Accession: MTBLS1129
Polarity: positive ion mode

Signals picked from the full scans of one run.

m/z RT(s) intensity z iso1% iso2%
561.282 145 4.4e3 2 53 -
473.272 145 4.4e3 - - -
500.514 145 4.1e3 2 64 -
272.933 145 6.5e3 - - -
437.570 145 6.2e3 3 63 -
329.691 145 4.7e3 2 53 -
472.927 145 4.5e3 3 116 -
466.923 145 4.0e3 - - -
261.143 145 1.8e4 - - -
442.560 145 1.2e4 3 62 -
390.186 145 1.1e4 - - -
384.774 145 9.6e3 2 47 -
362.191 145 9.1e3 - - -
420.456 145 5.3e3 2 39 -
768.534 145 5.1e3 - - -
236.073 145 4.2e3 - - -
547.622 146 2.6e4 - - -
718.305 146 8.0e3 1 32 -
378.631 146 7.9e3 - - -
572.288 146 6.2e3 3 68 -
560.275 146 6.1e3 3 76 -
498.224 146 6.0e3 1 45 -
420.708 146 4.9e3 - - -
352.149 146 4.5e3 - - -
558.286 146 4.1e3 - - -
558.043 146 4.1e3 - - -
429.466 146 4.4e3 - - -
283.175 146 2.1e4 - - -
321.130 146 4.0e3 - - -
686.317 147 3.6e4 - - -
362.636 147 2.1e4 2 34 -
529.791 147 1.7e4 2 61 -
381.610 147 7.2e3 - - -
527.785 147 4.7e3 - - -
155.155 147 2.9e4 1 11 -
504.937 147 1.4e4 1 20 -
513.264 147 6.0e3 - - -
301.121 147 2.1e4 1 14 8
316.211 148 3.5e4 1 17 -
291.786 148 6.9e3 3 45 -
418.197 148 2.8e4 2 40 -
462.234 148 5.7e3 - - -
437.171 148 5.1e3 - - -
622.314 148 4.5e3 2 68 -
218.977 148 4.2e3 - - -
434.875 148 1.3e4 3 68 -
560.597 148 9.7e3 3 87 -
492.175 148 9.6e3 1 27 35
420.701 148 8.5e3 2 37 -
651.808 148 8.2e3 2 68 -
506.270 148 8.1e3 2 64 -
821.419 148 7.5e3 2 84 -
506.520 148 7.4e3 2 33 -
420.952 148 6.4e3 - - -
447.523 148 6.2e3 3 85 -
437.730 148 5.6e3 2 41 -
270.090 148 4.2e3 - - -
687.321 149 1.1e4 2 66 -
470.724 149 9.7e3 - - -
461.248 149 8.9e3 3 69 -
691.366 149 3.9e3 - - -
458.553 149 2.7e4 3 68 -
471.205 149 1.3e4 3 70 -
353.654 149 4.5e3 2 41 -
715.835 149 1.2e4 2 72 -
333.879 149 5.2e3 3 60 -
368.159 149 4.7e3 - - -
384.773 149 1.9e4 2 39 -
490.210 149 1.2e4 3 68 -
424.896 149 7.8e3 - - -
522.289 149 5.9e3 - - -
768.535 149 5.5e3 1 49 -
350.874 149 5.2e3 3 87 -
286.175 149 5.0e3 - - -
757.395 149 4.8e3 2 64 -
367.909 149 4.8e3 - - -
505.266 150 2.2e4 3 77 -
520.242 150 1.8e4 3 80 -
174.021 150 1.4e4 - - -
760.884 150 1.3e4 2 76 -
779.855 150 6.1e3 2 83 -
771.873 150 4.5e3 2 83 -
507.596 150 4.1e3 - - -
517.920 150 4.0e3 - - -
514.915 150 4.2e3 - - -
465.236 150 1.5e4 - - -
438.915 150 5.9e3 3 72 -
257.184 150 4.3e3 - - -
222.150 150 3.9e3 - - -
269.126 151 1.3e4 - - -
236.070 151 4.0e3 - - -
316.054 151 2.8e4 - - -
198.939 151 1.8e4 - - -
188.920 151 1.4e4 - - -
429.259 151 1.3e4 - - -
318.878 151 1.3e4 - - -
151.035 151 8.5e3 - - -
216.951 151 4.0e3 - - -
585.373 151 8.9e3 1 35 -
364.188 151 6.5e3 - - -
257.979 151 6.0e3 - - -
167.549 151 4.8e3 - - -
120.082 152 1.4e4 - - -
180.102 152 6.0e3 - - -
396.672 152 4.5e3 - - -
803.816 152 4.1e3 - - -
523.900 152 2.3e4 - - -
517.912 152 1.7e4 3 87 -
535.882 152 1.5e4 3 78 -
784.342 152 1.3e4 2 77 -
402.162 152 1.2e4 2 40 -
518.574 152 9.2e3 3 47 -
402.415 152 9.1e3 - - -
388.685 152 8.6e3 2 75 -
488.282 152 8.3e3 - - -
776.355 152 8.2e3 2 78 -
617.324 152 7.7e3 1 28 -
530.556 152 6.4e3 3 90 -
417.244 152 5.8e3 - - -
383.191 152 5.5e3 - - -
548.531 152 5.5e3 3 83 -
528.557 152 5.0e3 - - -
543.205 152 4.2e3 3 73 -
393.176 152 1.8e4 - - -
594.805 152 9.7e3 2 54 -
388.933 152 7.5e3 2 37 -
295.130 152 7.5e3 - - -
393.429 152 6.6e3 - - -
437.753 152 5.9e3 - - -
595.303 152 5.6e3 2 44 -
396.873 153 3.3e4 3 60 -
528.265 153 8.1e3 - - -
560.258 153 7.3e3 3 87 -
820.903 153 6.0e3 2 89 -
195.088 153 5.5e3 - - -
409.522 153 4.3e3 3 67 -
443.102 153 4.2e3 - - -
588.779 153 4.4e3 - - -
236.999 153 4.2e3 - - -
588.525 153 4.2e3 - - -
424.171 153 3.9e3 - - -
327.202 153 2.3e4 - - -
344.227 153 1.7e4 - - -
365.156 153 4.8e3 - - -
481.220 154 7.7e3 1 24 -
637.305 154 5.4e3 3 90 -
465.240 154 4.3e3 - - -
653.324 154 9.9e3 - - -
519.247 154 6.7e3 2 52 -
464.847 154 4.6e3 - - -
547.758 154 1.5e4 2 57 -
378.159 154 6.1e3 3 54 -
346.141 154 4.2e3 - - -
491.753 155 7.7e3 - - -
463.912 155 6.1e3 3 94 -
372.218 155 4.8e3 2 45 -
126.990 155 4.1e3 - - -
358.197 155 2.1e4 - - -
526.297 155 7.2e3 - - -
526.044 155 7.1e3 2 62 -
257.975 155 4.9e3 - - -
612.982 155 8.4e3 3 123 -
469.476 155 5.6e3 - - -
326.207 155 5.0e3 - - -
628.822 155 4.4e3 - - -
471.598 155 4.0e3 3 74 -
583.278 156 2.2e4 2 53 -
460.238 156 1.6e4 - - -
459.990 156 1.5e4 2 59 -
719.071 156 5.5e3 - - -
718.788 156 5.2e3 - - -
719.215 156 5.1e3 - - -
838.581 156 3.9e3 3 96 -
627.998 156 1.1e4 - - -
925.080 156 9.2e3 - - -
629.319 156 7.5e3 - - -
538.429 156 6.6e3 - - -
753.194 156 6.5e3 - - -
538.282 156 6.2e3 - - -
386.730 156 5.5e3 2 47 -
538.571 156 5.1e3 - - -
718.927 156 5.0e3 - - -
627.660 156 5.0e3 - - -
345.200 156 4.2e3 - - -
838.751 156 4.1e3 - - -
578.430 156 2.8e4 - - -
679.068 156 2.7e4 - - -
792.072 156 2.2e4 - - -
678.924 156 2.1e4 - - -
578.557 156 2.0e4 - - -
770.399 156 2.0e4 1 56 -
660.491 156 1.9e4 1 29 -
924.676 156 1.7e4 - - -
791.910 156 1.6e4 3 118 -
924.877 156 1.6e4 - - -
661.344 156 1.5e4 - - -
627.832 156 1.1e4 3 79 -
777.056 156 1.1e4 - - -
594.438 156 9.9e3 - - -
578.054 156 8.8e3 - - -
776.890 156 8.2e3 3 130 -
578.806 156 7.5e3 - - -
791.745 156 7.0e3 1 65 -
950.285 156 6.8e3 - - -
753.395 156 6.7e3 - - -
666.192 156 6.7e3 - - -
950.490 156 6.6e3 - - -
925.280 156 6.4e3 - - -
666.341 156 6.0e3 - - -
628.333 156 5.6e3 - - -
932.462 156 5.5e3 - - -
924.275 156 5.5e3 - - -
666.481 156 5.3e3 - - -
456.232 156 5.1e3 2 56 -
715.650 156 4.8e3 - - -
932.063 156 4.6e3 - - -
950.696 156 4.3e3 - - -
798.564 156 4.0e3 - - -
710.220 156 3.3e4 - - -
578.303 156 3.2e4 - - -
709.795 156 3.1e4 - - -
828.088 156 2.5e4 3 76 -
679.211 156 2.4e4 - - -
661.204 156 2.4e4 - - -
792.079 156 2.3e4 - - -
578.180 156 2.2e4 2 52 -
679.355 156 2.1e4 - - -
827.921 156 2.0e4 3 131 -
710.362 156 1.9e4 - - -
792.410 156 1.4e4 - - -
670.924 156 1.4e4 - - -
924.479 156 1.3e4 - - -
671.069 156 1.3e4 - - -
621.449 156 1.2e4 - - -
679.495 156 1.1e4 - - -
782.736 156 1.1e4 - - -
594.309 156 1.1e4 - - -
578.679 156 1.0e4 - - -
709.651 156 1.0e4 - - -
710.505 156 9.4e3 - - -
621.195 156 9.1e3 2 57 -
749.393 156 9.1e3 - - -
671.208 156 8.9e3 - - -
594.185 156 8.8e3 2 60 -
621.571 156 8.2e3 - - -
678.779 156 8.2e3 1 39 -
827.752 156 7.9e3 1 67 -
594.561 156 7.8e3 - - -
993.504 156 7.5e3 - - -
777.388 156 7.3e3 - - -
452.730 156 7.2e3 2 59 -
993.704 156 7.2e3 - - -
782.902 156 6.9e3 - - -
671.349 156 6.4e3 - - -
679.639 156 6.3e3 - - -
993.904 156 6.1e3 - - -
587.186 156 5.8e3 - - -
993.299 156 5.6e3 - - -
950.089 156 5.5e3 - - -
715.355 156 5.5e3 - - -
587.312 156 5.5e3 - - -
834.415 156 5.1e3 3 126 -
834.241 156 4.9e3 3 117 -
562.420 156 4.7e3 - - -
670.635 156 4.7e3 - - -
783.071 156 4.7e3 - - -
711.945 156 4.6e3 - - -
587.061 156 4.5e3 - - -
666.045 156 4.3e3 - - -
818.415 156 4.3e3 3 100 -
690.748 156 4.3e3 - - -
707.941 156 4.1e3 - - -
621.074 156 4.0e3 - - -
621.823 156 3.9e3 - - -
939.078 156 3.9e3 - - -
671.776 157 1.2e4 2 66 -
782.571 157 1.2e4 - - -
654.305 157 1.2e4 - - -
621.318 157 1.1e4 - - -
670.780 157 9.8e3 - - -
516.290 157 9.4e3 - - -
642.627 157 8.7e3 - - -
460.837 157 8.6e3 3 82 -
782.412 157 8.0e3 2 74 -
642.338 157 8.0e3 - - -
749.224 157 7.8e3 3 111 -
663.789 157 6.4e3 - - -
749.729 157 6.1e3 - - -
642.765 157 5.9e3 - - -
443.197 157 5.5e3 3 68 -
562.171 157 5.3e3 - - -
711.934 157 4.7e3 - - -
642.194 157 4.4e3 - - -
336.394 157 4.3e3 - - -
745.415 157 1.9e4 1 32 -
642.477 157 9.0e3 - - -
399.521 157 5.4e3 3 71 -
261.795 157 4.9e3 - - -
397.889 157 4.6e3 3 93 -
516.798 157 4.4e3 2 51 -
605.331 157 1.6e4 2 60 -
403.893 157 1.2e4 3 61 -
392.187 157 1.1e4 2 36 -
373.213 157 7.8e3 2 38 -
416.541 157 5.9e3 3 57 -
383.898 158 2.3e4 3 59 -
575.338 158 1.4e4 2 65 -
442.591 158 7.1e3 - - -
608.311 158 6.7e3 2 68 -
520.504 158 5.8e3 - - -
520.307 158 5.1e3 - - -
177.139 158 4.0e3 - - -
586.327 158 5.3e3 - - -
456.846 158 5.1e3 - - -
677.638 158 4.7e3 - - -
520.702 158 4.6e3 - - -
320.124 158 1.3e4 1 20 -
363.212 158 6.5e3 2 51 -
542.136 158 6.4e3 - - -
500.599 158 4.4e3 3 72 -
677.355 158 4.3e3 - - -
677.501 158 4.2e3 - - -
156.041 159 8.8e3 - - -
725.400 159 8.2e3 2 76 -
483.938 159 7.8e3 3 82 -
507.937 159 6.2e3 3 50 -
363.456 159 6.0e3 - - -
190.089 159 7.5e3 - - -
366.901 159 5.1e3 3 71 -
391.005 159 4.6e3 - - -
218.974 159 3.9e3 - - -
390.801 159 5.4e3 - - -
390.602 159 5.2e3 - - -
393.209 160 2.8e4 1 18 -
388.255 160 2.3e4 1 17 -
371.228 160 1.1e4 - - -
257.979 160 4.9e3 - - -
316.142 160 8.1e3 - - -
519.767 160 7.2e3 2 59 -
594.108 160 7.0e3 - - -
593.907 160 6.4e3 - - -
593.706 160 4.6e3 - - -
440.257 160 4.3e3 1 38 -
300.199 160 4.2e3 2 47 -
667.339 160 4.0e3 - - -
599.389 160 1.4e4 - - -
429.125 160 7.9e3 - - -
272.936 160 7.1e3 - - -
728.210 160 4.8e3 - - -
126.991 160 4.4e3 - - -
465.231 160 4.1e3 - - -
687.319 161 2.2e4 2 70 -
471.198 161 6.9e3 3 69 -
584.972 161 4.9e3 3 68 -
585.143 161 4.9e3 - - -
699.356 161 4.3e3 - - -
728.051 161 4.0e3 3 86 -
701.761 161 5.0e3 - - -
701.962 161 4.4e3 - - -
336.194 161 4.1e3 - - -
814.917 161 2.4e4 2 82 -
556.265 161 2.3e4 3 87 -
672.353 161 9.9e3 2 71 -
418.204 161 6.7e3 - - -
450.249 161 6.2e3 2 50 -
377.145 161 6.2e3 - - -
409.721 161 5.5e3 2 33 -
628.837 161 5.2e3 2 60 -
427.189 161 4.8e3 1 45 -
413.460 161 4.7e3 2 78 -
578.307 161 4.7e3 - - -
413.707 161 4.7e3 - - -
833.889 161 4.6e3 2 99 -
417.701 161 3.0e4 - - -
537.613 161 1.1e4 3 83 -
328.158 161 8.8e3 - - -
450.501 161 6.7e3 - - -
409.216 161 6.2e3 - - -
426.941 161 5.7e3 2 43 -
550.939 161 5.1e3 - - -
568.913 161 5.1e3 3 95 -
147.091 162 1.2e4 1 12 -
394.086 162 8.3e3 - - -
279.092 162 8.0e3 - - -
217.011 162 4.6e3 - - -
557.279 162 4.1e3 - - -
777.884 162 2.3e4 2 52 -
777.632 162 1.3e4 2 141 -
441.231 162 7.0e3 1 29 -
373.842 162 6.3e3 - - -
766.755 162 5.4e3 - - -
947.964 162 5.1e3 - - -
766.359 162 4.9e3 1 33 -
446.234 162 4.8e3 2 59 -
393.755 162 4.6e3 - - -
560.259 162 3.9e3 2 82 -
758.967 162 2.8e4 - - -
758.772 162 2.7e4 1 13 -
759.170 162 2.4e4 - - -
759.374 162 1.6e4 - - -
